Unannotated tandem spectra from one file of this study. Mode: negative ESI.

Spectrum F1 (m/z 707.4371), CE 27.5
# mz	relative abundance
277.2171	100
211.1334	81
253.0921	9
278.2204	8
183.1381	5
235.0821	5
212.1370	4
59.0125	4
71.0125	3
101.0232	3

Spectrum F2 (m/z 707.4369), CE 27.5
# mz	relative abundance
211.1333	100
277.2171	51
183.1382	7
253.0925	6
212.1368	5
278.2203	5
447.2234	4
59.0125	3
101.0231	2
71.0125	2

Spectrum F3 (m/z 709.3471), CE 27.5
# mz	relative abundance
709.3469	100
80.9639	89
225.0067	25
94.9796	19
164.9853	16
79.9560	15
71.0125	11
148.9903	9
152.9853	8
134.9747	7
78.9847	6
495.1909	6
106.9799	5
59.0124	5
125.0234	5
122.9746	4
85.0282	4
101.0231	3
87.0074	3
213.1486	3
206.9952	3
96.9586	3
63.9610	2
136.9903	2
73.0282	2

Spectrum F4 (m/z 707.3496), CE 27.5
# mz	relative abundance
309.2070	100
197.1176	45
415.1456	32
397.1346	21
59.0125	19
71.0125	17
89.0231	16
291.1965	15
101.0231	14
310.2105	9
111.0804	9
113.0231	6
211.1331	6
253.0926	5
85.0282	5
125.0234	5
161.0447	5
73.0282	4
119.0339	4
169.1223	4
179.0551	4
235.0819	4
171.1020	3
87.0074	3
199.1333	3
198.1215	3
96.9589	2
263.2010	2

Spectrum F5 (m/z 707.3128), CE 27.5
# mz	relative abundance
59.0125	100
235.1182	19
101.0232	9
277.1290	9
71.0126	7
191.0554	5
85.0282	5
113.0233	4
161.0446	4
73.0282	3
89.0232	2

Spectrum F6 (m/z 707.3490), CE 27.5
# mz	relative abundance
309.2071	100
197.1176	34
415.1457	29
59.0125	26
397.1346	23
71.0125	21
291.1966	21
101.0233	19
89.0232	18
171.1017	10
310.2108	10
111.0804	10
113.0232	9
253.0926	7
85.0281	6
161.0450	5
211.1333	5
125.0232	5
87.0075	5
73.0279	4
119.0338	4
179.0553	4
97.0283	4
96.9590	4
235.0815	4
69.0333	3
169.1225	3
72.9919	3

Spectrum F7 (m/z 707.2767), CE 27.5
# mz	relative abundance
59.0125	100
71.0125	26
517.2651	25
113.0233	19
73.0282	16
101.0232	15
89.0232	13
499.2551	11
577.2861	10
559.2748	9
161.0447	7
85.0282	7
535.2759	7
119.0341	5
83.0126	5
179.0550	3
95.0127	3
125.0235	2
143.0344	2
191.0559	2
149.0450	2
518.2713	2

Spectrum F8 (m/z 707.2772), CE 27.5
# mz	relative abundance
59.0125	100
517.2651	39
96.9588	33
71.0125	32
531.2802	25
113.0233	19
101.0233	19
89.0232	15
85.0282	15
535.2753	13
73.0281	12
499.2543	10
577.2847	9
191.0548	8
125.0236	8
663.3228	6
87.0076	5
119.0340	5
83.0126	5
559.2728	5
173.0447	5
95.0126	4
518.2695	4
647.3610	4
61.9870	4
143.0340	3
575.3067	3
93.0333	3

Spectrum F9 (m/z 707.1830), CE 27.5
# mz	relative abundance
191.0553	100
135.0441	27
707.1824	19
353.0876	18
179.0341	17
93.0333	11
173.0447	11
85.0282	10
192.0585	5
533.1275	4
515.1121	4
161.0236	3
357.0986	3
87.0076	3
109.0284	3
111.0440	3
159.0442	3
271.0977	3
59.0125	2
149.0598	2
127.0386	2
133.0279	2
242.0590	2

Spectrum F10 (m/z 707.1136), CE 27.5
# mz	relative abundance
96.9588	100
191.0554	5
59.0125	4
79.9560	3
383.0767	2
173.0446	2
93.0333	2

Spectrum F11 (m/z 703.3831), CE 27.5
# mz	relative abundance
78.9577	100
255.2318	66
152.9948	58
104.9999	45
459.8829	45
616.2213	41
52.0722	40
458.0161	39
256.7136	39
619.0865	35

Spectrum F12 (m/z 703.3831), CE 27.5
# mz	relative abundance
273.8277	100
78.9577	97
64.9413	94
363.0138	90
173.9511	80

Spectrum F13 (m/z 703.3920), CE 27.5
# mz	relative abundance
147.0443	100
165.0549	81
207.0657	63
59.0125	43
119.0492	6
148.0478	4
72.9918	4
208.0690	4
166.0582	4

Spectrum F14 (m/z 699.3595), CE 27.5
# mz	relative abundance
639.3378	100
171.1018	81
59.0125	67
621.3267	60
403.2492	47
249.1493	45
71.0125	34
385.2375	22
233.1538	17
101.0231	15
85.0281	13
622.3316	11
113.0234	10
640.3399	9
421.2585	9
83.0489	9
404.2509	9
73.0283	7
85.0648	7
172.1046	7
109.0650	7
215.1429	7
87.0074	7
211.1328	7
231.1389	7
485.2506	7
149.0444	6
588.1493	6

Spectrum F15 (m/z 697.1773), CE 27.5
# mz	relative abundance
59.0125	100

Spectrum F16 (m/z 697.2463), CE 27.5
# mz	relative abundance
665.2200	100
132.0445	44
71.0125	31
134.0602	30
59.0125	26
101.0231	21
279.1138	19
666.2241	18
89.0231	16
697.2423	14
323.1044	12
621.2276	12
176.0347	11
85.0283	10
161.0449	10
113.0234	9
73.0282	9
679.2401	8
119.0343	8
597.2286	7
191.0547	7
87.0073	7
190.0502	7
131.0339	6
152.0709	6
221.0660	5
108.0446	5
150.0551	4

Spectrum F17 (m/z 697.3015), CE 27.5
# mz	relative abundance
209.0813	100
149.0598	48
59.0125	44
487.2126	11
210.0839	4
147.0805	3
457.1660	2
488.2138	2

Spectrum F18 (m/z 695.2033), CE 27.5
# mz	relative abundance
191.0553	100
353.0871	27
179.0340	8
135.0442	8
85.0282	5
93.0334	4
173.0445	4
192.0591	3
161.0236	2
354.0916	2
87.0076	2

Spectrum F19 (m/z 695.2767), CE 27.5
# mz	relative abundance
59.0125	100
71.0125	29
101.0232	28
73.0282	23
96.9589	15
113.0233	11
89.0232	10
83.0126	9
161.0445	9
149.0445	7
119.0338	5
173.0446	4
85.0282	4
131.0338	3
74.0235	3
143.0338	3
93.0333	3
191.0551	3
221.0659	2

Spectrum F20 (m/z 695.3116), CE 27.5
# mz	relative abundance
59.0125	100
695.3112	44
78.9577	14

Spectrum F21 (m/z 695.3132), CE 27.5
# mz	relative abundance
651.3229	100
59.0125	45
71.0126	22
101.0233	15
652.3261	14
89.0231	11
447.2595	10
113.0232	8
489.2700	7
85.0282	6
96.9588	5
501.1502	4
73.0282	4
83.0125	4
429.2490	4
563.3433	4
87.0075	3
191.0550	3
173.0447	3
119.0340	2
99.0074	2
285.2090	2
609.3115	2
149.0447	2

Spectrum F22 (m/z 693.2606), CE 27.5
# mz	relative abundance
149.0446	100
561.2184	90
59.0125	88
89.0232	72
693.2631	68
71.0125	59
205.1227	49
249.1131	47
429.1761	45
101.0231	28
161.1327	27
381.1561	19
119.0340	17
513.1931	14
113.0232	14
131.0341	13
99.0439	12
85.0282	11
562.2253	11
191.0546	11
179.0341	11
135.0436	11
179.0553	10
339.0866	9
133.0285	9
73.0283	8
187.1123	7
72.9918	6

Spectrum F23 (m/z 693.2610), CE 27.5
# mz	relative abundance
59.0125	100
561.2190	73
693.2648	65
71.0125	62
205.1226	61
89.0231	60
513.2393	49
149.0446	44
249.1127	44
429.1762	43
101.0232	38
113.0232	26
187.1120	25
161.1327	24
119.0339	20
381.1552	19
85.0281	17
531.1464	13
193.0498	12
281.1244	10
99.0440	10
562.2216	9
119.0489	9
134.0360	9
161.0446	8
179.0545	8
73.0281	8
131.0336	7

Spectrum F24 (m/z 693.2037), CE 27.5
# mz	relative abundance
193.0498	100
531.1503	80
134.0362	52
175.0391	48
160.0156	40
337.0926	37
178.0262	35
149.0598	17
59.0125	16
532.1537	14
71.0125	9
137.0234	9
132.0206	8
249.1126	7
561.2189	7
429.1749	7
89.0232	6
101.0233	6
191.0551	5
205.1224	5
194.0534	5
113.0235	4
133.0286	4
161.0237	4
135.0448	4
176.0449	4
96.9589	4
85.0281	4

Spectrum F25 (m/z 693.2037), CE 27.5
# mz	relative abundance
193.0498	100
531.1503	80
134.0362	52
175.0391	48
160.0156	40
337.0926	37
178.0262	35
149.0598	17
59.0125	16
532.1537	14
71.0125	9
137.0234	9
132.0206	8
249.1126	7
561.2189	7
429.1749	7
89.0232	6
101.0233	6
191.0551	5
205.1224	5
194.0534	5
113.0235	4
133.0286	4
161.0237	4
135.0448	4
176.0449	4
96.9589	4
85.0281	4

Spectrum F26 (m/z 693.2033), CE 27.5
# mz	relative abundance
191.0554	100
337.0929	20
59.0125	6
85.0282	6
93.0335	5
192.0586	5
173.0449	4
135.0442	4
179.0340	3
71.0124	2
87.0074	2
133.0284	2
338.0974	2

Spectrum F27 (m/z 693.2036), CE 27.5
# mz	relative abundance
193.0498	100
134.0362	54
367.1031	46
561.1605	44
178.0262	39
190.0263	28
205.0499	26
149.0598	17
175.0028	11
137.0233	9
353.0879	8
562.1643	7
223.0607	5
191.0334	5
149.0234	5
164.0468	5
368.1060	4
194.0532	4
192.0423	3
139.0390	3
176.0107	3
59.0124	3
150.0315	3
71.0124	3
133.0283	3
207.0656	2
121.0282	2

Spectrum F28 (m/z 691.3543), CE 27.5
# mz	relative abundance
293.2122	100
397.1349	66
415.1460	48
275.2013	46
235.1699	37
59.0125	37
71.0125	30
89.0232	24
101.0232	23
113.0233	11
235.0816	9
125.0236	8
294.2149	8
161.0446	7
85.0283	7
119.0338	7
87.0076	6
398.1372	6
73.0282	6
179.0555	4
276.2033	4
253.0921	4
72.9918	4
83.0125	4
97.0281	4
143.0339	3
231.2112	3
305.0875	3

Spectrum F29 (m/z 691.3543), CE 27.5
# mz	relative abundance
293.2120	100
415.1454	25
397.1347	24
59.0125	16
71.0125	14
101.0231	11
89.0231	11
294.2153	9
195.1383	8
113.0232	6
223.1330	6
253.0923	4
275.2012	4
235.0817	4
125.0232	3
179.0553	3
119.0339	3
161.0445	3
85.0282	3
73.0282	2
87.0074	2
416.1501	2

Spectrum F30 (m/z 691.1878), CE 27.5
# mz	relative abundance
179.0341	100
135.0441	87
191.0553	35
173.0446	13
691.1877	13
517.1354	9
93.0333	7
96.9589	6
134.0363	4
180.0375	4
353.0871	4
155.0338	3
160.0156	3
161.0237	3
85.0283	3
111.0440	3
136.0474	2
175.0390	2
337.0924	2

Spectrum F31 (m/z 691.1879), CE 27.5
# mz	relative abundance
191.0554	100
173.0448	19
353.0870	18
135.0440	7
255.1028	6
85.0282	6
179.0341	6
691.1890	5
119.0492	5
93.0335	5
192.0585	3
343.0817	3
163.0384	3
111.0439	3
109.0287	3
337.0918	3
133.0283	2
161.0245	2
640.4782	2
566.6208	2
517.1325	2

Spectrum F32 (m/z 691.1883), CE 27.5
# mz	relative abundance
135.0441	100
179.0342	100
173.0447	66
93.0333	29
517.1348	23
191.0554	17
691.1879	14
337.0923	13
473.1453	12
175.0390	10
134.0363	7
353.0873	7
96.9588	7
59.0125	6
71.0125	6
161.0238	6
160.0156	6
137.0233	5
155.0339	5
111.0436	5
180.0376	4
83.0489	4
193.0492	4
136.0477	4
67.0177	4
85.0283	3
341.0869	3
518.1365	3

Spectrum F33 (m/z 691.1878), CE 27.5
# mz	relative abundance
191.0553	100
163.0391	57
119.0491	29
337.0927	25
173.0446	15
353.0875	13
135.0440	10
179.0341	9
85.0281	7
93.0334	6
192.0589	4
691.1832	4
161.0236	3
517.1356	3
111.0440	3
255.1022	2
155.0343	2

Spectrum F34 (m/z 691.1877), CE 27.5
# mz	relative abundance
163.0392	100
191.0554	100
119.0491	63
337.0927	54
85.0282	10
93.0332	9
173.0446	8
353.0866	6
135.0442	5
164.0426	5
338.0950	4
192.0591	4
111.0440	4
179.0343	3
87.0076	2
155.0342	2
120.0524	2
127.0390	2

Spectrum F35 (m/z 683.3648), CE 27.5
# mz	relative abundance
623.3441	100
59.0125	60
387.2538	38
405.2633	27
71.0126	15
624.3499	15
171.1015	15
369.2449	12
101.0232	11
359.2586	8
235.0822	8
113.0230	7
87.0074	6
343.2641	6
85.0283	5
325.2538	5
73.0282	5
651.2435	5
293.2126	4
89.0231	4
341.2492	4
161.0439	4
213.1485	3
137.0953	3
388.2563	3
78.9579	3
275.1657	3
359.2156	3

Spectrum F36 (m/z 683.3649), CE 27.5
# mz	relative abundance
623.3426	100
59.0125	50
387.2544	36
405.2648	26
71.0125	18
624.3471	16
101.0233	11
369.2441	10
89.0230	8
359.2592	7
87.0076	7
343.2637	7
235.0824	7
325.2535	6
113.0233	6
171.1018	5
85.0281	5
341.2488	4
595.3486	4
73.0282	3
605.3347	3
351.2308	3
406.2678	3
239.1657	3
479.3012	3
145.0499	3
275.1648	3
161.0444	2

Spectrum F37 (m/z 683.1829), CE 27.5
# mz	relative abundance
133.0285	100
135.0441	78
179.0341	67
335.0771	60
177.0185	48
353.0875	42
161.0234	34
191.0554	34
683.1816	25
105.0334	20
173.0447	16
317.0876	12
93.0332	11
155.0340	10
111.0441	6
139.0028	5
95.0492	5
154.0263	4
515.1403	4
134.0374	4
85.0281	4
354.0900	4
153.0184	3
367.1042	3
336.0811	3
71.0126	3
180.0375	3
395.0967	3

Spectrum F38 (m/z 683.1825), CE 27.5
# mz	relative abundance
191.0553	100
353.0874	34
93.0333	15
135.0441	13
179.0341	11
317.0872	7
683.1812	7
173.0446	6
395.0979	6
133.0286	5
161.0236	5
85.0282	5
155.0341	5
59.0125	4
87.0076	4
123.0439	4
367.1020	3
71.0125	3
153.0547	3
192.0588	3
67.0176	3
153.0183	3
354.0916	3
111.0440	2
139.0030	2
140.0103	2

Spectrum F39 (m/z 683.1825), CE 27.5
# mz	relative abundance
191.0553	100
353.0874	34
93.0333	15
135.0441	13
179.0341	11
317.0872	7
683.1812	7
173.0446	6
395.0979	6
133.0286	5
161.0236	5
85.0282	5
155.0341	5
59.0125	4
87.0076	4
123.0439	4
367.1020	3
71.0125	3
153.0547	3
192.0588	3
67.0176	3
153.0183	3
354.0916	3
111.0440	2
139.0030	2
140.0103	2

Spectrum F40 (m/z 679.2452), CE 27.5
# mz	relative abundance
431.1916	100
251.1286	93
59.0125	53
71.0125	31
89.0231	24
207.1385	21
99.0439	17
101.0232	15
179.0340	12
635.2560	10
432.1955	10
113.0233	9
455.1922	9
119.0339	8
135.0440	6
85.0282	6
96.9590	6
191.0549	6
367.1010	6
189.0550	5
189.1274	5
73.0281	4
252.1311	4
173.0446	4
179.0549	4
93.0334	3
161.0232	3
161.0446	3

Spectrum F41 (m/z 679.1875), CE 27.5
# mz	relative abundance
135.0441	100
179.0341	88
149.0445	23
367.1031	17
161.0235	16
89.0231	10
547.1459	10
503.1554	9
205.0499	9
529.1346	8
190.0264	5
341.0870	5
679.1890	5
133.0285	5
71.0125	4
180.0375	4
134.0363	4
136.0475	4
223.0606	4
59.0125	3
131.0338	3
323.0768	3
149.0238	3
473.1306	2
164.0469	2

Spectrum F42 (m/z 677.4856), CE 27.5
# mz	relative abundance
617.4641	100
59.0125	54
618.4662	17
83.0490	16
391.2951	7
81.0334	7
225.1603	4
211.1338	4
191.0557	3
96.9587	2
599.4526	2

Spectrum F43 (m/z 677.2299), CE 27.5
# mz	relative abundance
59.0125	100
249.1129	99
429.1729	96
205.1225	62
71.0125	61
89.0231	54
187.1121	44
101.0232	38
113.0232	30
119.0338	25
161.1325	21
179.0556	21
229.1224	20
633.2394	17
453.1765	14
73.0281	13
385.1857	13
85.0282	12
191.0552	10
193.0498	10
430.1755	10
99.0437	9
161.0446	8
96.9588	8
411.1646	7
143.0341	7
83.0125	7
135.0438	6

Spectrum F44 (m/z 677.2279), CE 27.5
# mz	relative abundance
59.0125	100
429.1761	81
249.1128	72
71.0125	59
89.0232	50
205.1227	50
187.1122	49
101.0232	34
113.0233	28
161.1328	23
119.0341	23
179.0552	21
229.1234	17
85.0282	16
119.0492	13
191.0549	13
633.2371	12
96.9590	12
163.0395	11
385.1866	10
73.0281	10
161.0444	10
143.0342	9
99.0438	9
135.0441	8
453.1695	8
430.1796	8
503.1455	7

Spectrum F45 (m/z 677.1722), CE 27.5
# mz	relative abundance
191.0554	100
677.1711	65
179.0341	29
161.0234	28
135.0441	27
93.0333	12
173.0447	9
85.0282	9
133.0285	9
59.0125	9
323.0765	6
71.0125	5
353.0877	4
515.1345	4
96.9587	4
101.0231	3
503.1174	3
352.2208	3
87.0074	3
89.0230	3
192.0592	3
111.0440	2
351.2176	2
155.0342	2
485.1071	2

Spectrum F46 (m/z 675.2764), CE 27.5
# mz	relative abundance
593.2733	100
152.9949	88
277.2171	82
78.9578	73
397.1355	40
59.0125	29
71.0124	22
101.0234	20
241.0118	20
594.2735	19
89.0233	15
415.1448	14
223.0007	12
96.9684	12
235.0821	9
315.0482	8
278.2217	8
125.0229	6
87.0077	6
119.0341	5
83.0125	5
179.0556	5
191.0546	4
355.0285	4
161.0448	4
73.0278	4
97.0283	4
113.0235	4

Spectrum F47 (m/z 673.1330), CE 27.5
# mz	relative abundance
59.0125	100
121.0287	76
61.9868	69
597.2373	58
173.0461	51
63.8968	50
157.9541	49
401.2623	48
154.0493	48
183.9702	47
667.2761	45
186.0314	44
76.1082	39

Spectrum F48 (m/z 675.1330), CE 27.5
# mz	relative abundance
121.0284	100
209.0449	45
593.1301	30
571.0853	14
549.1033	6
594.1331	5
122.0320	4
165.0183	3
631.0953	3
181.0649	3
210.0482	3
417.0981	2
313.0724	2

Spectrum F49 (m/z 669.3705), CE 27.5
# mz	relative abundance
537.3276	100
669.3702	43
375.2747	22
59.0125	18
71.0125	12
538.3317	10
181.0497	9
447.1647	8
101.0231	7
89.0231	6
357.2643	6
113.0231	4
85.0282	4
73.0282	4
166.0259	4
218.0580	3
203.0345	3
233.0808	3
191.0549	3
519.3188	3
329.2329	2
93.0332	2
173.0442	2
211.1330	2
415.1393	2
83.0124	2
376.2782	2
151.0020	2

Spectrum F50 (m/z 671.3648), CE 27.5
# mz	relative abundance
59.0125	100
71.0125	85
671.3644	77
101.0232	63
629.3537	53
85.0282	44
113.0233	42
161.0445	29
73.0282	26
83.0125	16
89.0232	14
467.3005	11
99.0074	10
630.3568	10
143.0342	9
95.0126	8
125.0235	8
159.0288	8
57.0332	7
509.3112	7
55.0175	5
611.3454	5
119.0339	5
87.0073	5
97.0281	5
72.9916	4
96.9587	4
221.0661	3

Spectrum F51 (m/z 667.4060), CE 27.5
# mz	relative abundance
171.1018	100
277.2171	45
278.2208	4
253.0926	4
172.1052	4

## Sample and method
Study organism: Hemerocallis fulva
Mass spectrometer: Q Exactive
Data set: Reference metabolome of Hemerocallis fulva, several tissues, redundant spectra removed
